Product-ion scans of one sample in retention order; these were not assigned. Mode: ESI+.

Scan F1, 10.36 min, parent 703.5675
184.0730;100
339.2867;36
166.0957;13
185.0748;13
340.2934;10
561.5433;6
111.1157;5
95.0878;4
271.2692;4
703.5615;4
561.5157;4
132.1070;4
314.2787;4
479.4279;3
124.0855;3
291.2343;3
151.1439;3
482.5354;3

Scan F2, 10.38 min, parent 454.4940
452.5156;100
454.4940;97
226.2536;25
436.4857;23
230.2489;18
437.4866;17
258.2807;14
198.2210;14
254.2824;13
255.2900;12
227.2579;9
199.2272;8
286.3152;6
347.8862;6
256.2697;6
192.1881;6
112.0373;6
180.1743;5

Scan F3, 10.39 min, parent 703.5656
184.0720;100
339.2874;28
166.0961;20
185.0703;13
364.2600;8
340.2895;8
308.2943;6
341.2838;6
522.6072;5
124.0876;5
365.2507;5
135.1266;4
279.2556;4
247.9053;4
561.5225;4
522.5919;4
536.5774;4
378.3331;4

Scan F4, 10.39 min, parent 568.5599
282.3139;100
156.1731;27
170.1840;26
283.3191;26
520.5768;23
454.4603;23
566.6071;21
522.5493;18
240.2657;18
424.4892;18
566.5452;18
283.2836;18
310.3167;17
452.4739;16
282.2725;16
426.4200;15
424.4478;15
268.3043;15

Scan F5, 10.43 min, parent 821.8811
536.5753;100
537.5799;18
184.0729;16
288.1914;13
538.5876;12
522.5994;12
539.5878;7
482.5401;7
536.6533;7
286.2982;7
133.0924;6
537.6514;6
158.9671;6
386.3434;6
578.5447;6
285.1962;5
454.4948;5
523.5905;5

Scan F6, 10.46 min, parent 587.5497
587.5494;100
474.3184;30
298.3134;21
138.0988;17
584.6071;16
137.1009;15
303.2064;15
474.4441;15
147.1133;15
542.5563;15
191.0371;14
308.3089;14
228.2368;14
306.2888;14
350.4042;14
393.3058;14
287.3150;13
542.3989;13

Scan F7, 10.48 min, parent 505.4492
388.2200;100
131.1636;89
222.1214;88
503.5112;88
239.0828;82
461.3419;82
151.1398;81
503.4246;81
164.9201;79
268.2964;78
298.3036;78
124.0905;76
134.9976;76
375.1642;75
502.5439;75
107.0556;72
207.1236;72
389.3802;72

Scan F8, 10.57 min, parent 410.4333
410.4318;100
186.1851;21
187.1850;16
104.0127;15
280.2978;15
200.1876;15
242.2466;14
191.1872;14
211.0869;14
243.2557;14
131.0654;13
57.9736;13
242.2856;13
312.3235;13
155.0450;13
325.2880;13
164.0046;12
214.2523;12

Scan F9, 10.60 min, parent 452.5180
452.5226;100
95.0844;20
255.2813;14
231.2488;13
339.8712;13
436.4955;13
326.3075;13
336.3185;13
359.3597;13
320.3136;12
305.2856;12
219.0921;12
230.2493;12
256.2947;11
424.4120;11
201.2468;11
404.2797;11
109.1013;10

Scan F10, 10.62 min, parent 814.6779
184.0736;100
264.2702;64
634.6135;36
616.6096;32
635.6176;28
618.6442;24
675.6317;20
96.0174;14
252.2628;13
604.6008;13
634.5090;13
185.0703;13
370.3746;12
263.2419;12
211.2063;11
797.6622;11
289.2218;11
618.6130;11

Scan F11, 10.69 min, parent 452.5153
452.5142;100
254.2781;8
242.2884;7
198.2180;6
450.4681;5
255.2915;5
141.1604;5
282.3255;4
413.2675;4
212.2283;4
234.7459;4
268.2632;4
230.2456;4
443.7447;4
170.0484;4
197.0716;4
286.3110;4
95.0838;3

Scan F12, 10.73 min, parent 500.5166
500.5145;100
497.5373;19
498.5475;14
437.4499;11
394.4315;10
107.0867;9
110.0686;9
453.3740;8
283.3144;8
259.2788;8
291.2281;8
497.4929;7
141.0900;7
286.3100;7
254.2832;7
343.2795;7
255.2806;6
426.7237;6

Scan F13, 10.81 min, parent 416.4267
416.4243;100
302.1484;15
150.0719;11
320.2084;11
149.0251;9
157.1595;9
290.1288;8
358.3259;8
380.3309;8
225.1245;8
141.0461;8
399.3844;8
414.2219;8
262.1532;7
166.1022;7
257.1151;7
312.1357;7
372.2567;7

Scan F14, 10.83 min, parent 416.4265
416.4258;100
347.1055;14
266.0880;11
204.1060;11
228.9734;10
181.1194;10
147.1159;10
106.0690;10
299.0812;10
129.0939;10
260.1521;10
265.2165;9
371.2336;9
133.0673;9
149.1335;9
387.2549;8
350.3190;8
199.1553;7

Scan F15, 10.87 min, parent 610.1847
355.0710;100
239.0940;58
285.0106;35
356.0695;34
299.0605;32
221.0816;21
357.0658;20
300.0627;15
240.0945;14
149.0453;13
373.0749;13
281.0512;13
167.0561;12
241.0900;12
147.0668;10
415.0365;9
400.9802;9
419.9915;9

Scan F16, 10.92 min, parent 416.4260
416.4248;100
298.1696;12
139.1117;12
95.0805;11
133.1011;11
369.7321;11
177.1387;11
199.9996;11
123.0894;10
218.1634;10
239.0950;10
284.1455;10
363.2402;10
373.2261;9
151.0836;9
187.1115;8
180.1034;8
193.1302;8

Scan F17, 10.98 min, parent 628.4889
560.5001;100
561.5004;35
264.2686;11
562.4943;10
560.6153;9
205.1174;9
235.1375;9
469.5070;9
598.5457;9
177.1150;8
524.5867;8
99.0837;8
419.1261;8
613.6128;8
286.3223;7
455.7914;7
521.5084;7
560.6483;7

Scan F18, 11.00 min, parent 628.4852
560.5015;100
561.5016;55
562.5100;26
282.3193;13
177.1170;12
626.6885;12
625.4099;11
323.1510;10
562.5781;10
93.0637;9
418.9252;9
217.1950;9
344.2194;9
265.2793;9
351.2285;8
521.5364;8
462.2203;8
283.3144;8

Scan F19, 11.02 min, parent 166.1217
124.1042;100
141.0780;11
95.0751;10
122.0993;10
106.0779;10
123.0973;9
125.1084;9
106.9827;9
135.1120;8
107.0753;7
96.0857;7
108.0774;7
132.0836;6
88.1242;5
126.0875;5

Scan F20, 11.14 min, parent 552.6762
268.3360;100
550.7122;98
264.3101;46
270.3203;44
311.3398;43
256.3052;41
534.6406;36
128.1598;34
158.1170;33
535.6376;33
265.3206;30
275.1611;30
282.2632;29
214.2660;29
199.1744;27
208.2361;27
495.6721;27
288.3232;27

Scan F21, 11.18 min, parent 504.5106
504.5156;100
256.2534;15
501.5146;13
229.2369;8
240.2664;8
325.2094;8
284.2860;8
225.0875;8
228.2333;8
456.3552;7
389.3443;7
320.2850;7
124.0793;6
263.2215;6
303.1601;6
340.2045;6
243.1195;6
409.8540;6

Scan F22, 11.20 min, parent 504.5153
504.5190;100
501.5372;26
502.3569;19
501.5052;16
109.0999;14
268.2932;14
502.5242;13
404.4180;12
111.1189;12
213.1178;11
123.0879;11
426.2634;11
458.3433;10
186.1811;9
166.1588;9
336.2367;9
141.1266;9
226.9538;9

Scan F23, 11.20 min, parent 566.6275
282.3197;100
564.5266;87
521.5903;24
311.2872;19
566.6270;19
264.2653;18
292.2675;18
283.3263;17
497.1824;16
464.5117;15
410.4343;14
510.5749;14
98.0678;13
343.2787;13
564.6344;13
268.3025;12
182.8680;12
296.3353;12

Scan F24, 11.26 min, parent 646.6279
264.2697;100
282.2794;22
646.6357;20
252.2666;10
282.3106;9
125.0805;9
123.0910;7
124.0841;7
463.1856;7
118.0915;7
644.6094;7
265.2735;6
198.1186;6
149.0194;6
264.3216;5
177.1871;5
269.2360;5
345.1850;5

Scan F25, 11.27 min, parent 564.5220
564.5196;100
282.3150;62
264.2676;24
522.5670;24
523.5627;23
149.1364;17
270.3109;16
520.5928;15
305.2081;15
439.2274;14
466.5387;14
148.9762;14
366.4360;14
305.2984;13
183.0646;13
561.6184;13
562.5970;13
478.5393;13

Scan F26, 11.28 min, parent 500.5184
500.5225;100
497.5559;26
498.5450;21
283.3474;18
151.1555;18
414.3568;18
438.4237;16
272.2918;15
280.2741;15
255.1340;14
165.1204;14
479.5602;14
168.1379;14
321.2275;13
454.3824;13
416.2729;13
328.1871;12
438.1075;12

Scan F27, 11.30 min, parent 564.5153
564.5129;100
282.3152;55
522.5596;43
254.2820;28
562.4666;20
284.2982;20
144.0833;17
521.5715;17
562.5204;16
281.1710;16
245.1258;15
520.5665;15
423.4582;15
112.1199;15
519.7322;15
281.3110;14
174.0619;14
518.5728;14

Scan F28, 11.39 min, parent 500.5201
500.5204;100
460.4463;19
109.0642;13
108.0886;12
254.2919;11
111.0892;11
203.0645;11
380.4385;11
284.3035;10
387.8720;10
468.4054;10
98.1029;10
287.3044;10
320.2574;10
368.3313;10
244.2217;10
259.2864;9
325.3609;9

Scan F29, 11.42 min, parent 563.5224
282.3187;100
166.0946;61
563.5242;58
284.2953;33
286.3064;32
560.4948;32
264.2670;28
253.2723;28
560.4659;26
183.1766;26
126.0559;25
102.0660;25
361.1905;24
241.0388;23
518.5109;23
295.1539;22
287.1832;22
124.0866;22

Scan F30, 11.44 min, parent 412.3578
412.3562;100
410.4367;32
158.1539;32
369.2278;13
159.1542;13
200.0981;11
123.9820;11
200.1939;10
374.1754;10
172.1738;10
189.1291;10
263.1573;10
168.1780;10
295.2559;10
311.2537;10
121.0273;9
123.0475;9
166.1630;9

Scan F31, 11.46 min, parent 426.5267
258.3161;100
254.3212;72
198.2510;62
424.5174;62
132.1176;53
231.2824;49
391.4228;46
399.2051;44
424.4922;44
379.3640;43
202.2418;42
312.3649;42
226.2815;42
232.2835;42
109.1148;39
290.2534;39
325.2532;38
172.1936;37

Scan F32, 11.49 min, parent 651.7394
264.3059;100
265.3110;16
282.3214;16
282.3533;15
252.3057;10
253.3089;7
632.7109;6
211.2341;5
521.6646;5
520.6567;5
633.7291;5
267.0887;4
283.3120;4
225.2242;4
292.3503;4
497.5208;4
368.4529;3
266.3106;3

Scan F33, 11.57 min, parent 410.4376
158.1523;100
410.4417;88
172.1641;18
258.1521;18
383.2440;17
366.3512;16
109.1018;15
209.0816;15
173.1723;14
228.1710;14
140.1411;13
187.1462;13
364.3072;13
159.1544;13
140.1129;12
263.2423;12
266.1399;12
121.0978;12

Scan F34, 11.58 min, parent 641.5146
264.2678;100
641.5169;77
252.2697;56
265.2716;50
253.2754;49
282.2819;18
574.5203;17
197.1574;15
312.2869;15
175.1108;14
591.5878;14
602.5853;14
133.1063;13
195.1473;13
230.2686;13
590.6230;13
565.3113;12
602.5511;12

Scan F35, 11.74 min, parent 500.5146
500.5157;100
497.5801;58
498.5648;28
497.5545;27
287.3206;22
199.2168;18
227.2579;18
269.3259;16
226.2492;15
123.1268;15
297.1165;15
123.0915;14
423.2579;14
455.3028;14
144.0881;13
479.5388;13
457.2857;12
324.2817;11

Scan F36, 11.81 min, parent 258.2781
175.0605;100
175.1015;25
147.0688;20
188.0701;20
105.0715;19
123.0824;18
186.0535;17
146.0547;16
213.1013;16
171.0691;16
183.0914;15
185.1204;15
188.1128;14
201.0714;14
189.0850;13
105.0310;12
148.1048;12
190.0864;12

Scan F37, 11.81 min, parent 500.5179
500.5190;100
497.5717;73
498.5615;25
498.5208;18
255.2837;18
408.4438;17
173.0820;16
170.0748;16
243.2801;16
257.2598;16
111.0802;16
124.0896;15
334.2828;14
238.2680;14
198.1591;13
364.2815;13
482.4409;13
397.1164;13

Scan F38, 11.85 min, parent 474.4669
472.4949;100
474.4737;54
174.0107;41
135.1184;38
361.1999;38
166.1051;36
455.3525;36
170.9563;36
264.2079;36
223.1281;33
300.1689;33
472.4255;33
417.2097;33
426.3499;33
264.1239;32
307.0440;32
162.9993;31
249.1807;31

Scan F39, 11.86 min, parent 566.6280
282.3172;100
283.3183;45
264.2702;36
284.3027;27
300.2938;26
254.2856;25
268.2973;24
521.5890;24
564.6268;23
563.6027;22
265.2687;22
240.2658;20
149.0245;17
253.2923;17
547.5558;17
283.2901;17
520.5729;16
479.5203;16

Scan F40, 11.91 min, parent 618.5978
166.0966;100
618.5997;36
264.2633;35
255.2320;30
124.0853;29
167.0992;26
616.4938;22
111.1181;19
163.0716;17
616.5511;17
616.5943;16
165.1112;15
255.2649;15
319.0088;15
123.0979;14
615.5226;14
133.0825;13
363.2432;13

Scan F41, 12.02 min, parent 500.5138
500.5128;100
497.5722;64
498.5800;27
278.0416;15
170.0664;13
471.3528;12
431.3044;12
498.3957;11
148.1140;11
248.9986;11
264.2303;11
305.2072;11
339.2242;11
162.0444;10
177.0078;10
263.1167;10
269.3014;10
246.2866;9

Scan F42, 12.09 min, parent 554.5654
554.5701;100
282.3171;53
254.2864;52
494.5643;29
492.5489;28
257.2756;24
552.6097;23
228.2368;21
226.2494;21
258.2796;20
283.3230;20
286.3190;19
256.2701;19
535.5621;19
506.5650;18
269.3062;18
297.2277;15
482.5150;15

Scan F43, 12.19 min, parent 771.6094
494.5694;100
495.5674;31
769.7320;21
627.5314;18
184.0953;16
488.3824;15
375.1073;15
125.0692;14
469.3700;14
423.2675;14
155.1473;13
629.5588;13
124.0908;13
212.9953;13
471.3618;13
769.6376;13
552.4815;12
120.9642;12

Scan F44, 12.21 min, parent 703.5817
184.0743;100
494.5681;32
339.2942;21
551.5284;11
495.5707;11
351.1612;11
700.6697;10
333.2042;10
364.2474;9
240.2383;9
262.2602;9
311.1541;9
188.1421;9
336.1825;9
373.1097;8
55.8938;8
175.0955;8
293.1576;8

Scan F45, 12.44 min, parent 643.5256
643.5208;100
510.5484;19
640.8625;16
137.1075;15
167.1036;15
135.0428;15
138.1372;15
262.2437;15
640.6060;15
509.5356;14
338.3719;14
162.0520;13
138.0881;13
124.0830;13
258.2739;13
602.5403;12
133.0796;12
359.3387;12

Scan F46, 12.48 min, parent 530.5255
530.5243;100
528.5414;16
447.3800;9
156.9966;8
113.1388;8
379.2555;8
242.2027;7
335.2580;7
465.1826;7
353.4227;7
395.4313;7
151.0490;7
436.2828;7
414.1829;6
255.2269;6
527.5309;6
317.1937;6
488.4547;6

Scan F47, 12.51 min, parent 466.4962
466.4962;100
258.2793;10
242.2459;10
226.2483;8
450.4947;6
254.2882;5
257.2660;5
228.2315;4
330.2102;4
143.1277;3
130.1202;3
268.2956;3
450.5507;3
100.1108;3
270.2809;3
312.3270;3
116.1030;3
256.2590;3

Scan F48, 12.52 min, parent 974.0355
466.4954;100
508.5421;79
468.5121;36
467.4971;36
509.5442;31
510.5604;21
494.5628;9
469.5108;8
470.5284;6
466.9799;4
507.6838;4
443.9215;4
55.0685;4
298.7557;4
464.4875;4
971.8690;4
439.0724;4
452.9293;4

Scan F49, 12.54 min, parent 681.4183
681.4188;100
508.5387;11
437.2019;10
147.1131;10
345.0800;10
92.9623;9
282.3122;9
494.5690;9
226.9943;8
382.1450;8
381.1388;8
439.1945;8
459.1878;8
520.5786;8
515.2288;8
457.1923;8
172.0798;7
551.3370;7

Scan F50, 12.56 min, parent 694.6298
694.6318;100
494.5732;17
415.2865;14
186.1130;13
691.6610;13
191.1279;12
384.2967;11
538.6014;11
539.6112;11
186.1889;11
187.1177;11
509.0547;11
191.1041;11
634.6848;11
190.1149;11
511.5513;11
124.0887;10
229.1929;10

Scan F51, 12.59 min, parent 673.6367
166.0990;100
167.0999;15
671.6030;14
124.0869;8
168.1046;7
165.1108;6
111.0938;6
670.6312;6
165.8694;6
163.0957;5
125.0792;5
166.1409;5
610.9400;5
162.0996;5
63.0384;4
211.1116;4
217.0797;4
225.1129;4

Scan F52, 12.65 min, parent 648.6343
264.2686;100
282.3171;47
265.2717;29
143.0825;24
282.2793;16
252.2713;14
646.6238;13
139.0840;12
141.0986;12
520.5806;12
140.0804;11
347.0317;10
144.1252;9
101.0850;9
181.0799;8
121.1051;8
522.5867;8
136.0956;7

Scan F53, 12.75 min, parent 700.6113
184.0718;100
339.2967;35
190.1000;22
340.3098;16
180.1107;15
697.3125;13
132.1003;13
191.1126;12
149.1298;11
399.2859;11
644.5511;11
536.5591;11
546.5646;11
308.2872;11
599.5594;11
313.2756;11
571.5194;11
643.5154;11

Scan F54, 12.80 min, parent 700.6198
184.0733;100
700.6234;25
135.0041;21
121.1007;18
190.0975;17
339.2875;17
195.1432;15
185.0725;13
189.1395;12
178.1689;11
359.9660;11
449.1306;11
494.5698;11
186.1525;11
387.7412;11
311.2458;11
125.0886;10
261.0937;10

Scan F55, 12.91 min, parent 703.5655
184.0718;100
339.2890;14
700.6189;9
700.5358;9
137.1259;9
700.7654;9
132.1053;9
277.2053;8
112.0484;8
685.5594;8
206.8973;8
361.2838;8
375.2021;8
561.6465;8
591.4817;8
480.5316;8
109.0971;7
161.0852;7

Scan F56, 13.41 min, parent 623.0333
623.0363;100
540.0045;44
477.9939;35
206.9720;26
455.7743;22
375.8922;22
412.9911;21
328.8513;20
353.9544;20
462.8502;20
353.4385;19
416.9232;19
332.9336;19
429.8392;19
465.9129;19
300.8978;19
380.8957;19
266.9021;18

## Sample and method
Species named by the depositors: Pseudomonas aeruginosa group
MS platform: maXis
Sample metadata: health: cystic fibrosis; material: sputum culture in artificial CF medium; setting: pH 6.5
Title: WinCF pH Experiments
Keywords: cystic fibrosis
